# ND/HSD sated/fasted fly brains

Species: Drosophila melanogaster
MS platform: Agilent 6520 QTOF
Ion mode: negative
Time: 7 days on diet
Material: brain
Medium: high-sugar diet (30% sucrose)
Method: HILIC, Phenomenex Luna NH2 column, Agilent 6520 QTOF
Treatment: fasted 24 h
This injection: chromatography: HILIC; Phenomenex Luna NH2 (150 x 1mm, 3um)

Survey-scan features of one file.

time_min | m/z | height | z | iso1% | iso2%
18.21 | 248.971 | 1.0e3 | - | - | -
18.21 | 289.911 | 8.6e2 | - | - | -
18.21 | 259.921 | 8.1e2 | - | - | -
18.23 | 294.890 | 1.6e3 | - | - | -
18.26 | 442.866 | 8.3e2 | - | - | -
18.31 | 208.069 | 8.1e2 | - | - | -
18.31 | 318.888 | 6.9e2 | - | - | -
18.31 | 176.043 | 6.4e2 | - | - | -
18.38 | 321.088 | 1.9e3 | - | - | -
18.38 | 272.088 | 1.5e3 | - | - | -
18.38 | 304.061 | 1.4e3 | - | - | -
18.38 | 257.927 | 8.8e2 | - | - | -
18.38 | 270.887 | 7.5e2 | - | - | -
18.40 | 138.937 | 6.9e2 | - | - | -
18.43 | 338.066 | 1.5e3 | - | - | -
18.43 | 366.887 | 1.1e3 | - | - | -
18.43 | 194.931 | 9.1e2 | - | - | -
18.43 | 435.083 | 7.7e2 | - | - | -
18.43 | 337.078 | 6.3e2 | - | - | -
18.46 | 311.904 | 1.1e3 | - | - | -
18.50 | 517.847 | 7.2e2 | - | - | -
18.53 | 442.870 | 8.0e2 | - | - | -
18.55 | 490.800 | 6.7e2 | - | - | -
18.56 | 318.884 | 7.2e2 | - | - | -
18.56 | 413.824 | 7.1e2 | - | - | -
18.58 | 210.932 | 1.9e3 | - | - | -
18.60 | 983.997 | 1.2e3 | - | - | -
18.60 | 517.853 | 7.1e2 | - | - | -
18.61 | 194.939 | 1.3e3 | - | - | -
18.63 | 440.872 | 1.6e3 | - | - | -
18.63 | 536.806 | 1.4e3 | 1 | 54 | -
18.63 | 274.881 | 1.3e3 | - | - | -
18.63 | 500.836 | 7.9e2 | - | - | -
18.63 | 318.890 | 7.0e2 | - | - | -
18.63 | 372.867 | 6.8e2 | - | - | -
18.65 | 430.834 | 1.2e3 | - | - | -
18.65 | 612.786 | 9.5e2 | - | - | -
18.65 | 577.818 | 7.9e2 | - | - | -
18.66 | 552.816 | 1.4e3 | 1 | 50 | 38
18.66 | 490.802 | 1.2e3 | - | - | -
18.66 | 354.857 | 7.2e2 | - | - | -
18.68 | 352.858 | 2.0e3 | - | - | -
18.68 | 594.775 | 1.0e3 | 1 | 57 | -
18.68 | 455.835 | 9.0e2 | - | - | -
18.68 | 353.856 | 6.9e2 | - | - | -
18.68 | 500.230 | 6.4e2 | - | - | -
18.70 | 312.904 | 1.5e3 | - | - | -
18.70 | 638.778 | 8.4e2 | - | - | -
18.70 | 194.904 | 7.5e2 | - | - | -
18.70 | 338.069 | 7.1e2 | - | - | -
18.70 | 143.107 | 6.5e2 | - | - | -
18.70 | 270.880 | 6.4e2 | - | - | -
18.71 | 164.012 | 1.9e3 | - | - | -
18.71 | 517.848 | 9.5e2 | - | - | -
18.71 | 656.780 | 8.4e2 | - | - | -
18.71 | 502.992 | 8.0e2 | - | - | -
18.71 | 313.054 | 7.7e2 | - | - | -
18.73 | 578.815 | 1.8e3 | 1 | 41 | 36
18.73 | 518.849 | 1.8e3 | 1 | 47 | 34
18.73 | 376.135 | 1.7e3 | - | - | -
18.73 | 116.963 | 1.5e3 | - | - | -
18.73 | 533.811 | 1.1e3 | - | - | -
18.73 | 255.232 | 1.1e3 | - | - | -
18.73 | 132.936 | 9.5e2 | - | - | -
18.73 | 272.884 | 8.4e2 | - | - | -
18.73 | 315.043 | 7.9e2 | - | - | -
18.73 | 283.024 | 7.6e2 | - | - | -
18.73 | 1062.018 | 7.0e2 | - | - | -
18.73 | 439.875 | 6.9e2 | - | - | -
18.75 | 319.096 | 1.4e3 | - | - | -
18.75 | 366.986 | 1.1e3 | - | - | -
18.76 | 128.035 | 1.1e3 | - | - | -
18.76 | 380.903 | 7.9e2 | - | - | -
18.78 | 257.924 | 1.2e3 | - | - | -
18.78 | 144.067 | 1.1e3 | - | - | -
18.80 | 305.081 | 1.0e3 | - | - | -
18.80 | 365.983 | 7.8e2 | - | - | -
18.80 | 173.107 | 7.3e2 | - | - | -
18.83 | 374.002 | 6.7e2 | - | - | -
18.85 | 71.015 | 1.7e3 | - | - | -
18.85 | 371.070 | 1.7e3 | - | - | -
18.85 | 59.015 | 1.7e3 | - | - | -
18.85 | 132.032 | 1.6e3 | - | - | -
18.85 | 369.986 | 6.8e2 | - | - | -
18.86 | 157.121 | 1.0e3 | - | - | -
18.86 | 58.031 | 1.0e3 | - | - | -
18.86 | 387.042 | 7.7e2 | - | - | -
18.90 | 112.041 | 1.8e3 | - | - | -
18.90 | 255.234 | 9.7e2 | - | - | -
18.90 | 150.935 | 8.7e2 | - | - | -
18.91 | 210.914 | 1.0e3 | - | - | -
18.91 | 300.051 | 7.6e2 | - | - | -
18.96 | 397.871 | 1.2e3 | - | - | -
18.96 | 274.888 | 7.9e2 | - | - | -
19.01 | 74.039 | 1.9e3 | - | - | -
19.01 | 255.251 | 1.1e3 | - | - | -
19.01 | 319.995 | 8.0e2 | - | - | -
19.01 | 98.967 | 6.9e2 | - | - | -
19.01 | 395.969 | 6.6e2 | - | - | -
19.03 | 155.963 | 1.9e3 | - | - | -
19.03 | 396.968 | 1.6e3 | - | - | -
19.03 | 152.062 | 8.6e2 | - | - | -
19.03 | 619.328 | 6.4e2 | - | - | -
19.05 | 314.979 | 1.4e3 | - | - | -
19.05 | 691.985 | 1.0e3 | - | - | -
19.05 | 474.945 | 8.4e2 | - | - | -
19.05 | 807.999 | 6.4e2 | - | - | -
19.05 | 71.028 | 6.4e2 | - | - | -
19.06 | 317.998 | 1.8e3 | - | - | -
19.06 | 312.917 | 7.6e2 | - | - | -
19.06 | 208.952 | 7.1e2 | - | - | -
19.10 | 351.016 | 1.7e3 | - | - | -
19.10 | 516.995 | 1.6e3 | - | - | -
19.10 | 192.911 | 7.3e2 | - | - | -
19.11 | 524.978 | 1.5e3 | - | - | -
19.11 | 414.987 | 1.2e3 | - | - | -
19.11 | 557.141 | 9.1e2 | - | - | -
19.11 | 345.027 | 7.5e2 | - | - | -
19.11 | 420.006 | 7.4e2 | - | - | -
19.13 | 480.970 | 1.6e3 | - | - | -
19.13 | 384.978 | 1.5e3 | - | - | -
19.13 | 337.004 | 1.5e3 | - | - | -
19.13 | 506.968 | 1.3e3 | - | - | -
19.13 | 347.010 | 1.2e3 | - | - | -
19.13 | 272.893 | 1.1e3 | - | - | -
19.13 | 112.049 | 1.0e3 | - | - | -
19.13 | 594.968 | 9.8e2 | - | - | -
19.13 | 447.001 | 8.6e2 | - | - | -
19.13 | 654.932 | 8.3e2 | - | - | -
19.13 | 602.952 | 8.3e2 | - | - | -
19.13 | 430.983 | 7.5e2 | - | - | -
19.13 | 173.088 | 7.5e2 | - | - | -
19.13 | 380.917 | 6.9e2 | - | - | -
19.13 | 186.982 | 6.8e2 | - | - | -
19.13 | 553.077 | 6.6e2 | - | - | -
19.15 | 516.986 | 1.8e3 | 1 | 25 | -
19.15 | 506.962 | 1.6e3 | - | - | -
19.15 | 422.995 | 1.5e3 | - | - | -
19.15 | 427.992 | 1.3e3 | - | - | -
19.15 | 558.946 | 1.2e3 | - | - | -
19.15 | 344.021 | 8.0e2 | - | - | -
19.15 | 462.950 | 7.3e2 | - | - | -
19.15 | 595.321 | 7.3e2 | - | - | -
19.15 | 577.954 | 6.3e2 | - | - | -
19.16 | 116.970 | 1.6e3 | - | - | -
19.16 | 518.861 | 1.5e3 | - | - | -
19.16 | 499.978 | 1.0e3 | - | - | -
19.16 | 435.091 | 6.5e2 | - | - | -
19.18 | 414.979 | 1.4e3 | - | - | -
19.18 | 270.891 | 1.1e3 | - | - | -
19.18 | 404.897 | 1.0e3 | - | - | -
19.18 | 441.877 | 8.1e2 | - | - | -
19.18 | 415.881 | 8.1e2 | - | - | -
19.20 | 272.885 | 1.3e3 | - | - | -
19.20 | 621.336 | 7.8e2 | - | - | -
19.20 | 520.858 | 6.8e2 | - | - | -
19.21 | 440.881 | 1.4e3 | - | - | -
19.23 | 96.968 | 1.9e3 | - | - | -
19.23 | 255.235 | 1.1e3 | - | - | -
19.23 | 302.536 | 8.6e2 | - | - | -
19.25 | 426.883 | 2.0e3 | - | - | -
19.25 | 338.898 | 2.0e3 | - | - | -
19.25 | 398.864 | 1.7e3 | - | - | -
19.25 | 517.852 | 8.1e2 | - | - | -
19.25 | 353.860 | 8.1e2 | - | - | -
19.25 | 504.857 | 7.7e2 | - | - | -
19.25 | 656.793 | 6.3e2 | - | - | -
19.26 | 274.889 | 1.7e3 | - | - | -
19.26 | 628.053 | 1.1e3 | - | - | -
19.26 | 430.841 | 1.0e3 | - | - | -
19.26 | 408.875 | 9.9e2 | - | - | -
19.26 | 439.881 | 8.2e2 | - | - | -
19.26 | 644.028 | 6.8e2 | - | - | -
19.28 | 112.940 | 1.4e3 | - | - | -
19.28 | 312.906 | 1.1e3 | - | - | -
19.28 | 176.933 | 8.8e2 | - | - | -
19.28 | 334.864 | 8.6e2 | - | - | -
19.28 | 173.109 | 8.0e2 | - | - | -
19.30 | 293.890 | 1.6e3 | - | - | -
19.30 | 311.903 | 1.2e3 | - | - | -
19.30 | 691.976 | 1.1e3 | - | - | -
19.30 | 150.937 | 1.0e3 | - | - | -
19.30 | 196.905 | 9.8e2 | - | - | -
19.30 | 535.810 | 9.3e2 | - | - | -
19.30 | 283.267 | 8.9e2 | - | - | -
19.30 | 192.957 | 6.6e2 | - | - | -
19.31 | 577.820 | 8.8e2 | - | - | -
19.31 | 579.815 | 8.5e2 | - | - | -
19.31 | 98.953 | 7.9e2 | - | - | -
19.31 | 197.960 | 6.4e2 | - | - | -
19.33 | 473.847 | 1.6e3 | - | - | -
19.33 | 194.905 | 1.5e3 | - | - | -
19.33 | 259.922 | 1.3e3 | - | - | -
19.33 | 157.126 | 1.3e3 | - | - | -
19.33 | 443.909 | 1.1e3 | - | - | -
19.33 | 176.046 | 1.1e3 | - | - | -
19.33 | 340.930 | 9.2e2 | - | - | -
19.33 | 260.920 | 8.7e2 | - | - | -
19.33 | 536.805 | 8.5e2 | - | - | -
19.33 | 445.902 | 8.4e2 | - | - | -
19.33 | 137.938 | 8.3e2 | - | - | -
19.33 | 594.781 | 6.7e2 | - | - | -
19.33 | 399.867 | 6.3e2 | - | - | -
19.35 | 132.937 | 1.9e3 | - | - | -
19.35 | 412.825 | 1.7e3 | 1 | 40 | -
19.35 | 312.902 | 1.4e3 | - | - | -
19.35 | 365.931 | 1.3e3 | - | - | -
19.35 | 214.916 | 1.2e3 | - | - | -
19.35 | 442.868 | 7.2e2 | - | - | -
19.35 | 155.063 | 6.7e2 | - | - | -
19.35 | 418.902 | 6.7e2 | - | - | -
19.35 | 371.864 | 6.5e2 | - | - | -
19.36 | 274.883 | 1.8e3 | - | - | -
19.36 | 192.906 | 1.4e3 | - | - | -
19.36 | 171.066 | 1.1e3 | - | - | -
19.36 | 133.014 | 9.5e2 | - | - | -
19.36 | 587.028 | 8.9e2 | - | - | -
19.36 | 152.930 | 7.2e2 | - | - | -
19.36 | 441.871 | 7.2e2 | - | - | -
19.36 | 134.972 | 7.1e2 | - | - | -
19.36 | 533.814 | 6.5e2 | - | - | -
19.36 | 314.899 | 6.3e2 | - | - | -
19.38 | 414.875 | 1.9e3 | - | - | -
19.38 | 440.874 | 1.8e3 | - | - | -
19.38 | 257.925 | 1.5e3 | - | - | -
19.38 | 157.123 | 1.4e3 | - | - | -
19.38 | 192.903 | 1.4e3 | - | - | -
19.38 | 318.888 | 1.1e3 | - | - | -
19.38 | 114.929 | 9.8e2 | - | - | -
19.38 | 439.876 | 9.5e2 | - | - | -
19.38 | 176.929 | 8.7e2 | - | - | -
19.38 | 196.910 | 8.5e2 | - | - | -
19.38 | 372.866 | 7.2e2 | - | - | -
19.38 | 152.934 | 7.2e2 | - | - | -
19.38 | 338.971 | 6.8e2 | - | - | -
19.38 | 212.915 | 6.5e2 | - | - | -
19.40 | 329.032 | 1.5e3 | - | - | -
19.40 | 270.881 | 1.5e3 | - | - | -
19.40 | 364.890 | 1.0e3 | - | - | -
19.40 | 552.818 | 9.8e2 | - | - | -
19.40 | 500.839 | 8.5e2 | - | - | -
19.40 | 309.103 | 6.8e2 | - | - | -
19.40 | 134.974 | 6.5e2 | - | - | -
19.41 | 395.869 | 1.8e3 | - | - | -
19.41 | 518.850 | 1.6e3 | - | - | -
19.43 | 173.109 | 6.9e2 | - | - | -
19.43 | 261.073 | 6.9e2 | - | - | -
19.43 | 435.082 | 6.5e2 | - | - | -
19.46 | 138.939 | 8.9e2 | - | - | -
19.48 | 186.977 | 8.3e2 | - | - | -
19.48 | 664.120 | 8.2e2 | - | - | -
19.48 | 576.996 | 7.8e2 | - | - | -
19.48 | 338.066 | 6.6e2 | - | - | -
19.50 | 595.005 | 1.8e3 | - | - | -
19.50 | 675.975 | 1.2e3 | - | - | -
19.50 | 613.017 | 6.5e2 | - | - | -
19.51 | 597.997 | 2.0e3 | - | - | -
19.51 | 440.870 | 1.2e3 | - | - | -
19.51 | 639.955 | 1.2e3 | 1 | 40 | -
19.51 | 421.036 | 1.1e3 | - | - | -
19.51 | 528.008 | 8.3e2 | - | - | -
19.51 | 516.028 | 7.1e2 | - | - | -
19.51 | 518.022 | 6.4e2 | - | - | -
19.53 | 383.056 | 1.5e3 | - | - | -
19.53 | 134.048 | 1.4e3 | - | - | -
19.53 | 428.004 | 1.2e3 | - | - | -
19.53 | 450.030 | 1.1e3 | - | - | -
19.53 | 587.975 | 9.0e2 | - | - | -
19.53 | 399.028 | 9.0e2 | - | - | -
19.53 | 520.022 | 8.2e2 | - | - | -
19.53 | 672.983 | 7.0e2 | - | - | -
19.53 | 509.992 | 6.3e2 | - | - | -
19.55 | 708.137 | 1.9e3 | - | - | -
19.55 | 211.000 | 1.1e3 | - | - | -
19.55 | 565.954 | 8.0e2 | - | - | -
19.56 | 211.003 | 9.2e2 | - | - | -
19.56 | 150.938 | 7.8e2 | - | - | -
19.56 | 363.080 | 6.3e2 | - | - | -
19.58 | 459.050 | 1.5e3 | - | - | -
19.58 | 466.014 | 1.3e3 | - | - | -
19.58 | 512.082 | 1.1e3 | - | - | -
19.58 | 481.988 | 9.5e2 | - | - | -
19.60 | 292.088 | 7.8e2 | - | - | -
19.61 | 354.854 | 8.1e2 | - | - | -
19.61 | 394.841 | 6.7e2 | - | - | -
19.63 | 202.976 | 1.6e3 | - | - | -
19.63 | 214.935 | 1.2e3 | - | - | -
19.63 | 256.898 | 1.2e3 | - | - | -
19.65 | 1030.013 | 1.3e3 | - | - | -
19.65 | 353.027 | 1.3e3 | - | - | -
19.65 | 256.895 | 1.3e3 | - | - | -
19.65 | 175.948 | 1.2e3 | - | - | -
19.65 | 171.139 | 9.4e2 | - | - | -
19.65 | 374.853 | 8.7e2 | - | - | -
19.65 | 192.902 | 7.0e2 | - | - | -
19.66 | 338.890 | 1.4e3 | - | - | -
19.66 | 196.929 | 1.2e3 | - | - | -
19.66 | 176.976 | 7.7e2 | - | - | -
19.66 | 96.970 | 7.5e2 | - | - | -
19.66 | 143.011 | 7.2e2 | - | - | -
19.68 | 284.979 | 1.7e3 | - | - | -
19.68 | 807.989 | 6.8e2 | - | - | -
19.70 | 276.896 | 8.3e2 | - | - | -
19.70 | 356.862 | 7.2e2 | - | - | -
19.71 | 284.976 | 1.8e3 | - | - | -
19.71 | 369.002 | 7.7e2 | - | - | -
19.71 | 300.948 | 7.0e2 | - | - | -
19.75 | 78.960 | 1.7e3 | - | - | -
19.75 | 78.044 | 1.4e3 | - | - | -
19.75 | 1086.017 | 7.2e2 | - | - | -
19.76 | 236.905 | 2.0e3 | - | - | -
19.78 | 334.873 | 1.4e3 | - | - | -
19.78 | 394.845 | 7.4e2 | - | - | -
19.81 | 358.882 | 7.9e2 | - | - | -
19.83 | 254.913 | 1.9e3 | - | - | -
19.83 | 278.920 | 1.2e3 | - | - | -
19.83 | 138.935 | 7.8e2 | - | - | -
19.83 | 283.263 | 6.6e2 | - | - | -
19.85 | 314.883 | 2.0e3 | - | - | -
19.86 | 374.850 | 1.2e3 | - | - | -
19.86 | 270.878 | 8.1e2 | - | - | -
19.86 | 486.857 | 7.9e2 | - | - | -
19.86 | 313.888 | 7.4e2 | - | - | -
19.86 | 316.868 | 7.2e2 | - | - | -
19.90 | 330.901 | 2.0e3 | - | - | -
19.90 | 338.887 | 1.8e3 | - | - | -
19.90 | 434.815 | 1.1e3 | - | - | -
19.90 | 416.865 | 9.9e2 | - | - | -
19.90 | 392.858 | 8.6e2 | - | - | -
19.91 | 354.850 | 9.7e2 | - | - | -
19.91 | 356.892 | 7.2e2 | - | - | -
19.93 | 398.855 | 1.2e3 | - | - | -
19.93 | 476.830 | 1.1e3 | - | - | -
19.93 | 432.823 | 9.3e2 | - | - | -
19.93 | 468.845 | 8.5e2 | - | - | -
19.95 | 329.030 | 8.8e2 | - | - | -
19.96 | 350.849 | 1.3e3 | - | - | -
19.96 | 174.050 | 6.5e2 | - | - | -
19.98 | 408.877 | 1.1e3 | - | - | -
20.00 | 248.973 | 7.7e2 | - | - | -
20.00 | 278.920 | 6.5e2 | - | - | -
20.01 | 270.879 | 1.4e3 | - | - | -
20.01 | 450.834 | 1.1e3 | - | - | -
20.01 | 216.924 | 8.1e2 | - | - | -
20.01 | 143.109 | 7.9e2 | - | - | -
20.01 | 235.915 | 7.7e2 | - | - | -
20.01 | 171.140 | 7.5e2 | - | - | -
20.01 | 283.266 | 6.7e2 | - | - | -
20.01 | 152.934 | 6.2e2 | - | - | -
20.03 | 272.876 | 1.5e3 | - | - | -
20.03 | 256.899 | 1.0e3 | - | - | -
20.03 | 293.890 | 8.6e2 | - | - | -
20.03 | 115.078 | 6.7e2 | - | - | -
20.03 | 173.110 | 6.4e2 | - | - | -
20.05 | 141.017 | 1.0e3 | - | - | -
20.05 | 152.930 | 9.9e2 | - | - | -
20.05 | 175.950 | 8.9e2 | - | - | -
20.05 | 176.981 | 8.6e2 | - | - | -
20.05 | 212.908 | 8.1e2 | - | - | -
20.05 | 259.920 | 7.2e2 | - | - | -
20.06 | 194.939 | 1.9e3 | - | - | -
20.06 | 354.043 | 1.3e3 | - | - | -
20.06 | 270.882 | 1.1e3 | - | - | -
20.06 | 150.935 | 1.0e3 | - | - | -
20.06 | 272.089 | 8.3e2 | - | - | -
20.06 | 260.914 | 8.1e2 | - | - | -
20.06 | 475.836 | 7.6e2 | - | - | -
20.08 | 432.828 | 9.0e2 | - | - | -
20.08 | 257.927 | 8.1e2 | - | - | -
20.08 | 274.891 | 8.1e2 | - | - | -
20.08 | 358.883 | 6.4e2 | - | - | -
20.10 | 254.953 | 6.5e2 | - | - | -
20.11 | 435.089 | 9.4e2 | - | - | -
20.15 | 390.865 | 1.8e3 | - | - | -
20.15 | 233.923 | 9.0e2 | - | - | -
20.20 | 552.814 | 6.4e2 | - | - | -
20.21 | 416.961 | 7.4e2 | - | - | -
20.23 | 254.913 | 9.3e2 | - | - | -
20.26 | 412.825 | 1.0e3 | - | - | -
20.26 | 293.893 | 8.5e2 | - | - | -
20.28 | 649.102 | 1.7e3 | 1 | 30 | -
20.28 | 171.139 | 6.6e2 | - | - | -
20.30 | 306.075 | 2.0e3 | - | - | -
20.30 | 272.091 | 8.5e2 | - | - | -
20.30 | 358.880 | 6.3e2 | - | - | -
20.31 | 273.882 | 1.5e3 | - | - | -
20.31 | 255.233 | 1.2e3 | - | - | -
20.31 | 176.929 | 8.8e2 | - | - | -
20.33 | 649.096 | 1.5e3 | 1 | 34 | -
20.33 | 428.839 | 1.2e3 | - | - | -
20.33 | 412.822 | 1.2e3 | - | - | -
20.33 | 176.894 | 1.1e3 | - | - | -
20.33 | 968.001 | 1.0e3 | - | - | -
20.33 | 1034.997 | 8.8e2 | - | - | -
20.33 | 173.077 | 7.8e2 | - | - | -
20.33 | 236.914 | 6.8e2 | - | - | -
20.35 | 116.928 | 1.6e3 | - | - | -
20.35 | 181.013 | 9.3e2 | - | - | -
20.35 | 137.025 | 8.5e2 | - | - | -
20.35 | 212.910 | 6.7e2 | - | - | -
